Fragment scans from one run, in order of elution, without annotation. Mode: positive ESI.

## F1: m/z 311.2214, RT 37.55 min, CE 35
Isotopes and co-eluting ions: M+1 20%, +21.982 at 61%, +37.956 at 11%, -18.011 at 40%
171.0392 12
223.1385 12
246.1017 5
267.9876 4
275.2652 23
282.0164 7
293.2009 100
294.1951 9

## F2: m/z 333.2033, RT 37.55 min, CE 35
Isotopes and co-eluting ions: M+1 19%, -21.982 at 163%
221.1825 6
235.2023 3
245.2237 3
247.1626 19
248.2036 3
251.1523 4
275.3298 3
287.1909 2
314.0996 6
315.2220 100
316.2168 18

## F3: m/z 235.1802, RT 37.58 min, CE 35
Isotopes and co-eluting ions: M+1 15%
86.0510 100
166.1057 9

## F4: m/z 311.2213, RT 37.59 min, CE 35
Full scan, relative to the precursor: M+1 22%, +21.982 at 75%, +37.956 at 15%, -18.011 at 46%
171.0901 10
204.0685 4
223.1699 13
244.0823 3
246.0911 9
247.0923 2
253.0084 2
267.9255 8
275.2083 23
276.2433 2
282.0547 13
283.9930 3
293.1953 100
294.2196 8

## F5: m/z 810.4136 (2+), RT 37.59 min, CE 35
666.1558 16
680.1717 63
681.0464 15
722.7955 15
736.7038 100
737.4717 30
788.3000 17
801.7789 22
802.5037 50
1066.5396 7
1164.4137 14
1165.4716 21
1166.4966 7
1222.5509 9

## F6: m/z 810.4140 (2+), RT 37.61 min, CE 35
665.8643 13
666.6035 13
679.7950 45
680.5408 52
722.4494 14
723.0927 12
736.4020 100
737.0134 89
787.8260 16
788.5781 14
801.7778 23
1065.4412 13
1164.4106 32
1165.5106 21

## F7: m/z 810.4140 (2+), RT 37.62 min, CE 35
666.1440 12
680.0864 44
680.8962 7
722.5753 11
736.5515 100
737.5224 21
788.0186 17
801.7816 25
802.5711 6
994.4056 6
1065.4380 8
1164.4200 18
1165.5071 11
1221.5103 7

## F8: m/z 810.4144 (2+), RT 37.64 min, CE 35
666.0469 13
679.7805 28
680.5136 32
722.5682 13
736.5749 100
737.4368 21
788.0408 15
793.7137 7
801.9008 16
1065.4227 8
1164.4534 21
1165.5181 11
1221.5366 8
1222.5996 6

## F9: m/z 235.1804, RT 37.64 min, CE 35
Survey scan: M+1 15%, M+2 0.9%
86.0354 100
87.1246 6
166.0961 8

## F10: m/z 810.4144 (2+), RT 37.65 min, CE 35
666.0511 20
679.7973 43
680.5508 46
722.3562 12
736.3278 91
737.1463 100
787.7806 16
788.5020 16
801.7618 38
802.5012 15
1065.3551 13
1164.4963 36
1165.4963 18
1221.5017 10

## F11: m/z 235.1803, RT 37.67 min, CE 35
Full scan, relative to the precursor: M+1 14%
86.0156 100
166.0820 9

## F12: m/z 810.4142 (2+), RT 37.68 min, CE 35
666.1490 11
679.8633 31
680.6785 29
722.6316 11
736.6548 100
737.4678 13
738.0844 6
787.8784 10
788.6862 11
801.8089 22
1065.4242 8
1164.4719 18
1165.4900 12
1221.4512 7

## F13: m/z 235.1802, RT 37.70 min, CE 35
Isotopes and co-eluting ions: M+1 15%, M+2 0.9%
86.0661 100
87.0834 5
166.1356 8

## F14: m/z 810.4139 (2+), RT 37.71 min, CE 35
666.0612 21
680.0363 80
681.0861 17
722.3524 12
736.3710 100
737.1304 98
788.0294 23
793.1263 9
801.7565 44
802.5134 14
1065.4497 14
1164.4709 31
1165.5217 20
1221.5100 11

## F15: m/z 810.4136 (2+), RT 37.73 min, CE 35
666.2411 13
679.7761 23
680.6174 32
722.4734 8
723.1921 7
736.5978 100
737.5804 21
788.0893 19
793.6895 6
801.9926 26
1065.4513 9
1164.4771 20
1165.4768 12
1221.4822 7

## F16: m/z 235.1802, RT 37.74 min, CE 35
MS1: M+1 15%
86.0544 100
166.0284 8

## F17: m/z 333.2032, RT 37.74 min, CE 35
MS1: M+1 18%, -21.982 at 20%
150.9258 5
195.0853 100
209.1377 7
221.1609 28
235.0409 51
245.0483 4
246.1449 6
251.1271 29
261.1984 4
263.0778 7
275.2191 13
287.2840 7
315.2227 98
318.0984 5

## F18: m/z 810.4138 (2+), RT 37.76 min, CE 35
666.1548 13
680.0900 48
681.0497 10
722.6753 14
736.6309 100
737.5964 16
788.2546 17
793.5040 6
801.4538 5
802.0691 9
1065.4424 8
1164.4885 18
1165.5205 12
1221.5076 6

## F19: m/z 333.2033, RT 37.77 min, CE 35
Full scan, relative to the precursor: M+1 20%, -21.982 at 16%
195.1658 100
196.1283 9
221.2610 25
235.2042 46
236.1149 12
251.0891 46
252.0686 9
274.3355 8
275.2943 32
297.0204 11
298.1827 10
314.2230 17
315.1903 99
316.1487 47

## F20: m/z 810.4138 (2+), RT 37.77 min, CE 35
666.4818 7
679.7798 24
680.4088 24
681.0150 7
722.6299 13
736.5510 100
737.5076 23
788.0132 15
801.7958 26
802.5875 7
1065.4227 7
1164.4834 19
1165.5493 12
1221.4965 7

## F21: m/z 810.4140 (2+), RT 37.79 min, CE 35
666.0981 14
680.0563 54
681.0237 12
722.3413 9
723.0873 9
736.5572 100
737.5299 21
788.0827 14
793.1198 6
801.8223 15
1065.3816 8
1164.4609 21
1165.4932 12
1221.4724 8

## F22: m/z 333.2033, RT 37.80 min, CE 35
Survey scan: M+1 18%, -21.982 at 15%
195.0794 100
196.1606 12
209.1817 7
221.1536 9
235.0829 49
247.1471 5
251.2113 18
275.2686 12
288.1325 5
292.1056 7
297.2523 12
313.9993 11
315.1338 82
316.2840 22

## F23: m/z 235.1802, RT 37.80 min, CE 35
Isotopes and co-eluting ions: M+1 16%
86.0588 100
87.0720 6
166.0726 8

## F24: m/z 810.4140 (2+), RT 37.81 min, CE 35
666.2039 14
679.7751 14
680.4741 55
722.8105 14
736.7379 100
737.4767 29
788.2745 13
789.0283 8
802.2291 50
802.9802 8
1066.3553 8
1164.5527 16
1165.4834 17
1222.5205 11

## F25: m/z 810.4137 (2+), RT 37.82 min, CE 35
666.0875 24
680.0865 87
681.0283 17
722.4996 16
736.3819 100
737.0388 84
737.8849 11
787.8598 17
788.5734 14
801.7675 25
1065.4735 17
1164.5265 29
1165.4761 23
1221.5149 15

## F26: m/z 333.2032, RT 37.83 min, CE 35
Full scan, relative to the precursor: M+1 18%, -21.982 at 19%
195.1497 100
196.2019 7
235.1520 80
236.1775 12
251.1513 12
263.3006 7
275.1459 14
287.1470 7
292.3002 8
297.1888 10
313.2166 10
314.2155 9
315.2288 39
316.3282 21

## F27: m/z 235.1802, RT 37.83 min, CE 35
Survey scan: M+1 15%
86.0351 100
87.0471 6
166.1116 7

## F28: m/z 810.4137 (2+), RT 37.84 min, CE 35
666.1464 13
679.8644 29
680.5215 36
722.7065 15
736.6236 100
737.4512 22
788.1089 13
801.7973 40
802.5199 25
1065.4355 8
1164.4292 21
1165.5107 14
1221.4900 8
1222.5120 8

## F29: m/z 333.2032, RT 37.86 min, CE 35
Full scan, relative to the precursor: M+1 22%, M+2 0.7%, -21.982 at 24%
151.1705 6
195.1264 83
196.0979 6
226.2310 7
235.1314 100
236.2010 10
251.1743 12
263.2258 11
275.2744 10
291.9897 10
296.0653 11
297.1927 18
315.1219 53
316.3017 27

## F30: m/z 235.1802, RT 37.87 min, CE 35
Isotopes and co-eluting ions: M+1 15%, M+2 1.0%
86.0879 100
87.0570 57
151.0549 11
166.0864 90
221.1075 4

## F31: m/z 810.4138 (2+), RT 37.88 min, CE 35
666.0699 11
680.0721 44
681.0168 11
722.5980 14
736.6092 100
737.5837 14
788.0981 13
793.5627 7
801.8618 15
1065.4094 7
1164.4663 17
1165.4906 10
1221.5072 9
1222.5927 5

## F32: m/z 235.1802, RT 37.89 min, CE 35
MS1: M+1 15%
86.0730 100
166.0941 9

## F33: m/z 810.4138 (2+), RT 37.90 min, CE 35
666.5461 13
680.3389 62
722.7484 15
736.2870 27
737.0285 100
788.5293 18
801.5991 8
802.2559 49
802.9799 7
1066.4214 7
1164.4115 13
1165.5409 21
1221.4856 6
1222.5525 8

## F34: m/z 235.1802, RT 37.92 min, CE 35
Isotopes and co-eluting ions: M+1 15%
86.0799 100
87.0773 6
166.0276 8

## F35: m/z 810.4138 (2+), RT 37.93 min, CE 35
666.1647 16
680.1325 69
681.0933 12
723.0540 15
736.3212 49
737.0393 100
788.2708 18
793.6929 8
801.7864 44
802.4886 41
1065.4675 10
1164.3890 25
1165.4517 21
1221.4779 11

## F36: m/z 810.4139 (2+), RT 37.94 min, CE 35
665.8829 7
666.5519 8
679.8054 26
680.5394 33
722.4283 9
723.1347 7
736.5912 100
737.6489 18
788.1351 16
801.7847 17
1065.4451 8
1164.4431 16
1165.5024 13
1221.4816 7

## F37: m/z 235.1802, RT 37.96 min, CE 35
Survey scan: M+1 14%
86.0391 100
87.0606 6
166.1402 8

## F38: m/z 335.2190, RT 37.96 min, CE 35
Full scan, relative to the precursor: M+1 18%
163.1430 2
221.1711 3
243.2321 4
317.2765 100

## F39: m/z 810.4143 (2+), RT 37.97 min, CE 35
666.0568 11
679.8886 35
680.5409 24
722.3397 7
723.2399 8
736.5710 100
737.6387 19
787.8450 8
788.5414 8
801.7741 17
1065.4224 8
1164.4551 21
1165.4718 13
1221.4009 6

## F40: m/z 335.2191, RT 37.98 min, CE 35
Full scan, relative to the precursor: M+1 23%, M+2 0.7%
133.0375 2
193.1834 2
195.0538 5
221.2351 3
235.0455 5
275.2152 2
295.1608 2
314.1635 5
315.1508 5
316.2772 3
317.2599 100
318.2496 21
318.8818 3

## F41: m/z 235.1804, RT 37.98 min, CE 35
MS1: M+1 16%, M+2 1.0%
86.0454 100
87.1000 7
166.0890 8

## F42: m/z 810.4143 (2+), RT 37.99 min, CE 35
666.1305 22
680.0796 72
680.9964 14
722.7090 19
736.3636 58
737.0410 100
787.9047 11
788.5983 16
801.8405 51
802.5095 33
1065.4276 12
1164.4503 26
1165.5048 19
1221.4669 10

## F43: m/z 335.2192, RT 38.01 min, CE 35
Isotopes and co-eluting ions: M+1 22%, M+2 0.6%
193.2233 4
195.1356 3
221.1683 2
235.1817 5
265.0467 4
317.1862 100
318.2372 13

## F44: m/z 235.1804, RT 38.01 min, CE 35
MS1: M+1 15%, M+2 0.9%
86.0650 100
87.0420 6
166.1580 7

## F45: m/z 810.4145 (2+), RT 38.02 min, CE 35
666.2521 17
680.1839 55
681.0494 16
722.8198 16
736.7590 100
737.4766 33
788.2911 16
802.2191 60
803.0137 9
1066.4008 10
1164.5035 15
1165.5219 26
1166.4976 8
1222.4609 10

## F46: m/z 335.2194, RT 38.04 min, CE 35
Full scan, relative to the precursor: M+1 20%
193.0276 2
195.2277 3
209.2117 2
221.2234 5
235.1605 5
243.2672 2
251.1328 3
261.2495 5
265.1564 7
275.1945 3
315.2215 6
316.2285 8
317.2094 100
318.3225 24

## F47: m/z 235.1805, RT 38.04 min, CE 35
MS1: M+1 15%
86.0338 100
87.1246 6
166.0959 7

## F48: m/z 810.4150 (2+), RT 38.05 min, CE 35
666.5507 15
679.8178 26
680.5186 48
722.7681 16
736.3808 43
737.0685 100
788.5435 19
801.8327 37
802.5269 37
1065.4517 9
1164.5050 19
1165.5056 21
1221.5312 8
1222.4996 9

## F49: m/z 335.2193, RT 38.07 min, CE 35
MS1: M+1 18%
193.1818 6
209.1422 4
221.0592 4
235.1976 8
251.1506 16
261.3186 6
265.2215 14
266.2402 3
275.2296 4
314.7235 4
315.3476 14
317.2717 100
318.3273 24
324.4034 3

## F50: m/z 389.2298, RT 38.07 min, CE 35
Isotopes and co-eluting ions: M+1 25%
135.0669 47
136.0308 7
151.0076 6
214.2596 6
296.1931 8
297.0278 9
315.2398 100
316.2759 14
369.0319 20
370.1188 18
371.1483 57
372.2100 27
378.4259 6
379.7008 10

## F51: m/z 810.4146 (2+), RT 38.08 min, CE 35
666.1714 21
680.1348 76
680.9771 20
722.7317 19
736.4382 71
737.1378 100
788.2695 20
801.7922 41
802.5014 56
1066.4094 10
1164.5508 22
1165.5140 22
1221.4724 10
1222.5544 12

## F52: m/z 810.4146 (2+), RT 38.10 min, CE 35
666.5091 8
679.7762 30
680.5220 33
722.3239 8
722.9477 8
736.5600 100
737.5399 23
787.8024 9
788.5599 11
793.4608 9
801.8018 13
1065.3962 8
1164.4185 19
1165.4631 10

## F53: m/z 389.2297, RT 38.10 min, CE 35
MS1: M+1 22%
119.0339 8
135.0724 30
136.0457 10
137.1363 8
308.0656 6
313.0911 7
315.1330 100
316.2667 19
341.2941 5
357.3226 6
370.2099 15
371.1997 85
372.2989 19
378.4411 7

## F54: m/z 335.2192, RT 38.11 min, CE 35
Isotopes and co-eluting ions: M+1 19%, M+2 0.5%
195.0336 5
221.1455 22
235.0998 36
249.1489 5
251.1285 31
252.2172 5
261.1935 12
265.1645 20
266.1493 4
275.2875 12
292.2905 5
315.1272 32
317.2884 100
318.2920 17

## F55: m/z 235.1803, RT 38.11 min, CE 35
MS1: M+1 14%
86.0466 100
87.0879 47
151.0355 10
166.1058 82
221.1731 2

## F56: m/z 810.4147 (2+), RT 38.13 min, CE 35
666.0316 12
680.0253 57
681.0673 12
722.6130 14
736.5684 100
737.5208 19
787.8479 8
788.4890 11
793.1306 6
801.7668 13
1065.5004 7
1164.4551 18
1165.5083 13
1221.4623 8

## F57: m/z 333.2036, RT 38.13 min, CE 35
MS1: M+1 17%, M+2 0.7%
221.1377 64
222.2773 7
235.1064 69
236.2355 7
251.1377 100
259.3018 10
261.1730 21
275.3140 21
292.3187 13
296.1423 17
297.1904 21
314.0884 7
315.3022 88
316.2708 26

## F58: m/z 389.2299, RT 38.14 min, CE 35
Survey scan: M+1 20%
135.0005 35
136.1099 17
137.1681 15
151.0032 21
253.2896 20
291.3060 7
296.8910 26
307.9770 8
315.2651 100
316.3524 24
357.1924 7
369.3322 9
371.2637 65
379.7400 8

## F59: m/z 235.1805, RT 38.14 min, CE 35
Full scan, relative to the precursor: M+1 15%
86.0723 100
87.0936 39
151.0915 8
166.0666 64

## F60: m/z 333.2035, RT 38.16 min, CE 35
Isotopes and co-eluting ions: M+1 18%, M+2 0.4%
221.0964 49
222.1299 7
235.1993 75
236.2069 9
249.1546 8
251.1717 100
252.2425 14
263.2545 6
275.2312 14
292.2258 10
297.2351 10
314.1803 10
315.1364 68
316.2496 24

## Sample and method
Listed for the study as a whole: Jatropha curcas, blank sample
Acquired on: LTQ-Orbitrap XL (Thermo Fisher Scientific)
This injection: dev stage: stage 1 (female flower-buds); isolate: KDRI2022_SE15_JC0001; tissue: fruit; organism: Jatropha curcas
Project: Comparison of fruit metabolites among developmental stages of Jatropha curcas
